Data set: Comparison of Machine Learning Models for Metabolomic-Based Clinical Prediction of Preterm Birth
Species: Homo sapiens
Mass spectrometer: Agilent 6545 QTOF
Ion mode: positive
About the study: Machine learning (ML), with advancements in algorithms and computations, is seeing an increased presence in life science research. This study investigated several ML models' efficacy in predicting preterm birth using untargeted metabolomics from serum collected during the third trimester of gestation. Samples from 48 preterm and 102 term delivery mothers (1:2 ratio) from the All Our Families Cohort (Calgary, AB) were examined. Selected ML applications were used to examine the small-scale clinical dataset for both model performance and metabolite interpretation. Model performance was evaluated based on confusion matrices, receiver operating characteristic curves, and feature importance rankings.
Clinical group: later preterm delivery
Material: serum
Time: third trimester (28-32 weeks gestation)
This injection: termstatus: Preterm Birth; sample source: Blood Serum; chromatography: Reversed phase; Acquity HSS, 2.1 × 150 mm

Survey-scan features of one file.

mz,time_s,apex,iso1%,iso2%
309.130,365,1.9e4,10,-
269.136,366,1.6e5,8,-
229.143,366,1.7e4,10,-
382.211,366,1.5e4,19,3
507.313,367,9.9e3,18,-
369.151,367,7.9e3,-,-
239.088,368,1.1e4,10,-
225.109,369,9.0e3,9,-
213.110,370,1.2e5,5,1
285.094,371,1.1e4,10,-
551.338,371,8.4e3,20,4
303.119,372,7.2e3,11,-
221.114,375,1.1e4,10,-
269.135,377,4.4e4,8,-
144.138,377,1.6e4,7,-
197.078,377,9.8e3,7,-
261.109,381,7.6e3,12,-
209.115,382,7.5e3,10,-
252.156,383,1.0e4,12,-
389.250,386,4.2e4,12,2
337.161,386,1.5e4,13,-
315.177,387,8.0e4,11,1
180.102,387,3.5e4,8,-
369.150,387,8.3e3,15,-
243.156,387,7.4e3,10,-
246.243,388,3.2e4,10,-
340.208,389,8.1e3,13,-
191.104,390,1.9e4,8,-
238.177,391,1.6e4,9,-
296.138,394,1.9e4,15,2
194.118,395,1.9e5,8,1
148.112,395,1.9e4,8,-
227.104,395,2.8e4,10,1
224.128,397,2.1e4,10,-
255.156,397,3.3e4,10,-
233.115,397,9.4e3,10,-
283.151,397,6.9e4,9,-
193.120,397,1.3e4,-,-
494.217,399,2.9e4,24,3
366.217,401,2.9e4,17,2
294.196,402,2.1e5,16,1
327.177,402,9.6e3,13,-
170.154,403,2.0e4,7,-
144.138,408,6.7e4,5,-
193.120,409,1.1e4,-,-
269.135,411,1.9e4,9,-
311.183,411,1.8e5,12,1
264.157,414,1.4e4,11,-
235.131,415,9.6e4,9,-
237.145,415,1.3e4,-,-
225.110,416,7.0e4,7,1
247.091,416,3.3e4,6,-
185.117,416,1.5e4,9,-
141.554,416,1.4e4,2,3
449.211,416,1.1e4,17,-
222.101,416,8.2e3,17,-
241.074,416,1.1e4,8,-
266.173,417,1.4e5,9,1
226.180,417,2.4e4,11,-
244.191,417,2.1e4,10,-
213.146,418,1.3e4,10,-
299.110,419,1.4e5,8,1
265.104,421,7.8e3,11,-
447.291,424,1.1e4,17,-
261.109,424,2.9e4,8,-
236.161,425,8.7e3,12,-
213.146,426,2.1e5,7,1
279.156,426,8.1e3,12,-
315.177,427,7.4e3,13,-
263.124,429,8.2e3,12,-
292.187,430,7.7e3,12,-
157.070,431,1.2e4,17,-
297.167,431,1.8e6,16,1
257.175,431,1.4e5,10,1
275.185,431,9.2e4,10,1
366.217,431,8.5e4,21,2
319.148,431,2.5e4,10,-
593.326,431,2.2e4,20,4
571.344,431,2.2e4,23,4
177.583,431,2.2e4,15,-
294.158,431,9.7e3,27,-
313.133,431,9.0e3,12,-
301.197,431,7.4e3,15,-
235.130,435,1.1e4,-,-
201.148,436,3.5e4,9,1
149.570,436,1.2e4,3,3
219.159,436,7.5e3,14,-
238.132,436,3.4e4,19,-
347.208,436,1.4e4,32,-
303.110,436,1.2e4,10,-
351.177,441,4.4e4,13,-
213.146,441,1.0e4,10,-
207.136,441,2.8e4,8,-
261.110,442,1.1e6,13,1
163.075,442,8.5e3,9,-
239.127,442,7.8e3,-,-
395.203,442,1.2e5,14,2
274.274,442,2.3e4,12,1
227.126,444,1.4e5,7,1
127.112,445,8.8e3,8,-
201.149,446,4.7e4,8,-
303.111,446,4.5e4,-,-
219.159,446,1.5e4,9,-
347.209,446,4.1e5,35,-
238.133,446,2.7e5,22,-
241.141,446,8.7e4,8,1
521.263,446,7.9e4,17,3
490.221,446,4.1e4,19,3
538.252,446,2.6e4,16,3
320.101,446,1.6e4,9,-
275.116,446,8.2e3,10,-
461.267,446,7.5e3,-,-
246.118,447,8.1e3,22,-
207.136,449,9.9e3,12,-
131.001,449,8.6e3,-,-
149.570,449,2.8e4,2,-
237.146,451,2.8e4,-,-
283.151,452,5.7e4,9,1
337.161,453,1.7e4,13,-
184.169,454,3.8e4,9,-
158.154,456,1.6e4,9,-
192.139,457,2.0e5,10,-
214.121,457,1.9e5,9,-
407.202,457,8.0e3,18,-
245.096,459,9.7e3,12,5
335.182,459,1.3e4,14,-
355.209,462,8.8e4,12,1
343.295,463,1.5e4,16,-
250.177,463,7.1e4,8,1
259.093,465,1.3e4,11,-
311.182,465,5.9e4,12,1
451.229,466,1.3e4,17,3
351.177,466,1.7e4,15,-
483.255,467,1.1e4,19,4
230.248,470,3.1e5,12,1
158.154,471,4.8e4,6,-
228.268,472,1.8e4,12,-
241.131,475,3.0e4,11,-
219.149,475,3.0e4,9,-
207.135,475,1.6e4,10,-
302.268,477,9.9e3,15,-
170.028,478,1.6e4,17,-
241.029,478,1.4e4,11,3
149.514,478,2.8e4,-,-
247.178,479,3.1e5,10,1
407.204,479,1.6e5,16,2
303.156,479,8.7e3,15,-
225.197,480,9.0e5,14,1
471.366,480,2.0e4,21,3
449.384,480,1.7e4,23,3
271.188,481,1.0e5,10,1
277.140,481,1.2e4,11,-
297.166,485,1.2e4,12,3
221.151,487,9.8e3,12,-
255.156,488,5.6e4,9,1
299.182,491,3.6e4,10,1
263.161,493,8.0e3,15,-
343.208,495,2.0e4,12,-
309.130,495,1.4e4,13,2
220.134,495,3.6e5,11,1
174.128,495,9.5e4,8,-
409.162,496,7.4e4,17,2
325.198,498,5.7e4,12,1
172.170,500,3.1e4,7,-
198.185,501,1.8e4,10,-
309.130,502,8.6e3,-,-
311.146,503,3.5e4,12,2
263.161,503,8.8e3,12,-
391.208,503,4.6e4,15,2
367.172,505,1.3e4,14,3
245.079,505,3.0e5,10,1
149.023,505,6.1e4,5,1
177.055,505,2.2e4,7,-
223.096,505,1.3e4,12,-
151.538,506,9.5e3,15,-
339.177,509,7.7e3,14,-
227.211,510,9.6e3,10,-
363.176,512,7.8e3,16,-
409.219,513,6.1e4,13,2
369.226,513,1.1e4,18,3
222.149,513,2.1e5,10,1
176.143,513,1.2e4,11,-
221.151,515,8.8e3,-,-
437.193,516,3.8e4,18,2
417.281,516,7.3e3,-,-
323.146,517,1.3e4,12,2
333.167,518,4.5e4,12,-
317.135,520,1.0e4,13,-
277.177,522,2.4e4,11,-
311.183,522,2.2e5,13,1
289.200,522,7.6e3,11,-
383.240,523,1.4e5,14,1
316.187,525,1.3e4,13,-
329.229,528,1.3e4,13,2
391.209,529,1.6e5,15,-
437.193,531,3.3e4,-,-
409.174,532,1.1e5,14,2
387.192,532,9.9e3,17,5
194.118,532,1.5e4,9,-
323.146,534,3.3e4,12,-
325.161,535,1.7e4,12,-
316.187,536,1.5e4,13,-
241.177,537,1.4e4,10,-
226.951,537,1.3e4,2,-
411.205,537,8.8e3,18,-
425.213,538,2.2e4,15,2
415.211,540,5.7e4,18,2
432.237,540,3.9e4,18,2
490.289,540,9.5e3,19,-
437.193,540,5.7e5,24,3
468.307,540,2.3e4,16,2
851.396,540,1.6e4,36,8
453.166,540,1.2e4,21,7
391.208,543,6.9e4,15,-
176.143,544,1.1e4,13,-
270.148,545,4.0e4,13,1
236.164,545,1.2e5,11,1
519.348,547,7.3e3,20,4
323.146,549,2.5e4,13,2
518.322,549,9.5e3,-,-
411.198,550,2.2e4,14,2
542.323,552,1.4e4,24,4
517.172,552,3.4e4,16,2
337.234,553,8.6e4,13,1
467.260,553,2.0e4,18,3
311.218,555,1.6e4,10,-
306.263,555,1.4e4,13,-
249.182,557,6.3e4,10,1
315.156,557,8.9e3,15,-
335.182,558,1.4e5,13,1
381.260,558,7.5e3,18,-
494.323,560,2.0e4,19,3
423.198,560,1.3e4,16,-
437.193,564,5.1e4,16,2
253.140,564,2.7e4,9,-
303.156,566,1.1e4,13,-
349.197,566,8.0e3,15,-
359.218,571,1.5e4,16,-
520.339,572,1.1e5,21,2
542.321,572,6.3e4,20,-
279.646,572,1.6e4,28,-
423.198,574,9.9e3,19,-
544.338,575,1.4e4,22,-
525.303,579,8.1e4,27,4
478.292,579,2.1e4,18,3
359.218,579,9.7e3,19,-
453.245,579,2.1e4,17,2
363.177,580,8.3e3,15,-
502.291,580,1.4e4,18,-
425.213,580,7.7e3,17,-
590.320,581,1.4e4,23,-
610.308,581,9.9e3,21,4
542.322,582,6.3e5,29,-
279.647,582,5.7e4,26,-
801.986,582,8.0e3,86,-
520.340,583,7.5e5,28,4
539.312,583,2.1e4,50,-
568.337,583,1.5e4,22,4
104.106,584,8.0e3,6,-
544.338,584,1.4e5,22,2
566.321,585,1.1e5,23,-
291.646,585,9.2e3,27,-
299.218,586,1.1e4,12,-
453.244,586,1.1e4,19,3
343.244,587,1.0e4,13,-
241.177,587,5.1e4,8,1
511.250,588,1.1e4,19,4
518.320,593,1.6e4,18,-
267.646,593,8.3e3,24,-
496.339,594,4.9e4,17,2
291.195,599,3.8e4,13,2
325.200,599,1.6e4,12,-
276.159,599,1.3e4,14,-
347.182,599,8.3e4,12,2
454.291,602,1.4e4,16,3
267.647,606,3.9e4,22,-
515.312,606,9.0e3,45,-
496.340,607,3.8e5,25,3
518.322,607,3.6e5,25,3
568.336,608,2.7e4,18,3
546.354,608,2.4e4,24,4
289.153,610,7.4e4,7,1
267.171,610,8.7e3,11,-
343.223,615,1.8e4,15,2
287.198,617,1.4e4,16,-
349.198,619,4.4e4,13,2
309.205,619,9.4e3,15,-
531.351,625,7.3e3,27,-
553.334,625,1.6e5,26,3
548.378,625,7.5e3,23,4
522.355,626,8.4e4,20,2
280.654,626,1.0e4,29,-
544.336,626,2.9e4,20,3
269.208,627,5.7e4,9,1
313.234,627,2.8e4,12,2
401.286,628,1.2e4,17,3
357.260,628,1.6e4,14,2
481.277,630,1.2e5,19,2
294.206,630,1.1e4,14,-
299.161,631,7.9e4,11,1
322.236,631,1.4e4,16,2
221.117,631,7.5e3,12,-
421.232,640,1.5e5,13,1
399.250,640,3.2e4,12,-
291.228,654,8.5e3,16,-
331.187,655,1.1e4,16,2
495.292,655,1.5e4,22,4
301.141,657,2.3e5,12,1
279.158,657,8.9e3,-,-
579.291,657,8.0e3,28,6
149.023,658,1.1e4,7,-
90.507,664,1.0e4,-,-
349.176,664,7.8e3,19,-
121.051,676,6.2e4,-,-
144.982,699,1.6e4,4,-
309.202,708,1.4e4,12,-
437.287,723,4.9e4,16,2
459.268,723,8.1e3,26,6
367.187,723,9.7e3,15,33
385.166,733,7.7e3,19,35
494.564,733,9.1e3,26,4
361.166,742,2.5e4,16,29
184.985,747,1.0e4,-,-
337.166,749,2.3e4,14,-
522.596,750,1.7e4,29,-
535.395,750,1.2e4,22,6
509.380,752,9.8e3,22,4
184.985,757,8.3e3,-,-
550.627,769,2.1e4,-,-
491.369,774,8.7e3,22,4
561.411,779,1.4e4,24,-
563.428,780,9.5e4,26,3
585.409,780,2.7e4,22,3
615.458,788,7.5e3,30,-
491.370,789,1.4e4,21,4
563.427,789,3.1e4,24,4
585.409,789,9.2e3,28,5
144.982,864,1.7e4,-,-
100.956,885,9.1e3,-,-
98.961,885,3.0e4,-,-
143.959,885,2.6e4,-,-
69.994,885,2.0e4,-,-
184.985,886,5.2e4,-,-
90.507,886,3.4e4,-,-
201.975,886,1.8e4,-,-
186.981,886,1.6e4,-,-
99.968,886,1.1e4,-,-
70.991,886,8.3e3,-,-
140.995,886,7.9e3,-,-
91.504,886,1.3e4,-,-
145.954,886,8.8e3,-,-
121.051,914,9.0e4,-,-
121.051,923,9.3e4,-,-
121.051,943,1.0e5,-,-
121.051,1015,9.7e4,-,-
121.051,1020,1.1e5,-,-
922.010,1070,2.4e5,17,-
121.051,1088,9.6e4,-,-
